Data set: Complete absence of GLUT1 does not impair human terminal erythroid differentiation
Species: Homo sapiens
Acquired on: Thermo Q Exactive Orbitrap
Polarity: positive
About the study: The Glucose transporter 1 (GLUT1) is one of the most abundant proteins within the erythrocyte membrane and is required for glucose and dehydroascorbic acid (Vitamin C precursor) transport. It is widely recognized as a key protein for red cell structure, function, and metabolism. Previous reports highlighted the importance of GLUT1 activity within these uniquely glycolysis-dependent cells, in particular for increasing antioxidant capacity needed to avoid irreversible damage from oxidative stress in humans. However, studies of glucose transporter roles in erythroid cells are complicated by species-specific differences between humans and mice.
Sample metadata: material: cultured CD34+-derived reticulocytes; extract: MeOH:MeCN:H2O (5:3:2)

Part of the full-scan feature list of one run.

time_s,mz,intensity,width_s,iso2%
36,310.9121,1.5e6,2,8
36,326.8860,1.5e6,2,-
36,530.8480,1.5e6,1,-
36,582.8613,1.4e6,2,9
36,410.8472,1.4e6,2,-
36,598.8351,1.3e6,2,14
36,734.8095,1.2e6,2,16
36,650.8484,1.2e6,2,8
36,666.8222,1.1e6,2,-
36,718.8356,1.1e6,2,-
36,498.9001,9.5e5,2,-
36,802.7967,9.3e5,2,-
36,546.8219,8.6e5,1,-
36,682.7963,8.4e5,1,-
36,786.8226,8.2e5,2,-
36,566.8874,8.0e5,2,-
36,614.8090,7.9e5,1,-
36,750.7836,7.8e5,1,-
36,818.7706,7.6e5,1,-
36,634.8745,7.3e5,2,-
36,870.7840,7.1e5,2,-
36,294.9383,6.0e5,2,-
36,702.8617,5.9e5,2,-
36,854.8101,5.8e5,2,-
36,886.7580,5.2e5,1,-
36,766.7577,4.4e5,1,-
36,494.8083,4.2e5,1,-
36,938.7712,4.1e5,1,-
36,770.8490,4.0e5,1,-
36,834.7448,3.4e5,1,-
36,838.8362,3.3e5,1,-
36,698.7708,3.3e5,1,-
36,902.7324,3.2e5,1,-
36,922.7976,3.2e5,1,-
36,954.7454,2.9e5,1,-
36,630.7834,2.9e5,2,-
36,122.9246,1.5e7,2,15
36,258.8989,1.2e7,2,14
36,106.9509,5.2e6,2,-
36,274.8726,5.2e6,2,21
36,190.9116,2.7e6,2,-
36,189.1594,1.2e6,3,-
36,206.8856,8.8e5,2,-
36,342.8599,6.4e5,2,-
36,290.8465,5.1e5,2,-
36,108.9490,4.7e5,2,-
36,192.9098,4.4e5,2,-
36,426.8211,3.2e5,1,-
36,638.9795,3.0e5,1,-
36,412.8448,2.9e5,1,-
37,271.9514,8.9e5,1,-
37,503.0050,6.2e5,1,-
37,255.9775,5.8e5,1,-
37,487.0312,5.0e5,2,-
37,570.9925,4.1e5,1,-
37,518.9791,3.7e5,1,-
37,555.0184,3.0e5,1,-
37,654.9535,2.9e5,1,-
37,112.8960,9.4e6,3,-
37,367.0306,4.2e6,1,10
37,351.0566,3.9e6,1,-
37,232.8963,3.6e6,1,-
37,248.8701,3.5e6,1,-
37,114.8930,2.6e6,3,-
37,383.0044,2.4e6,1,-
37,435.0179,1.8e6,1,-
37,216.9224,1.8e6,1,-
37,419.0438,1.4e6,1,-
37,234.8935,1.3e6,1,-
37,450.9917,1.2e6,1,-
37,120.0033,9.6e5,2,-
37,135.9770,8.9e5,2,-
37,123.5943,6.5e5,3,-
37,151.9509,5.4e5,2,-
37,140.0816,5.4e5,2,-
37,284.1366,4.6e5,1,-
37,385.0015,4.1e5,1,-
37,261.0874,8.4e7,2,4
37,299.0431,6.7e7,1,9
37,283.0692,3.9e7,1,4
37,315.0170,1.7e7,1,17
37,559.1233,5.2e6,1,14
37,280.0915,4.6e6,1,-
37,543.1495,3.8e6,1,8
37,296.0654,3.0e6,1,-
37,341.0279,2.6e6,2,36
37,575.0973,2.1e6,1,-
37,246.1808,8.8e5,2,-
37,617.0814,8.1e5,2,59
37,374.9728,8.0e5,2,-
37,601.1081,7.7e5,1,-
37,216.0839,6.5e5,1,-
37,206.0550,5.9e5,1,-
37,232.0579,5.8e5,1,-
37,134.0188,4.9e5,1,-
37,116.8910,4.4e5,3,-
37,222.0286,3.5e5,2,-
37,150.0137,3.3e5,2,-
37,659.0657,3.2e5,1,-
37,229.1544,3.0e5,4,-
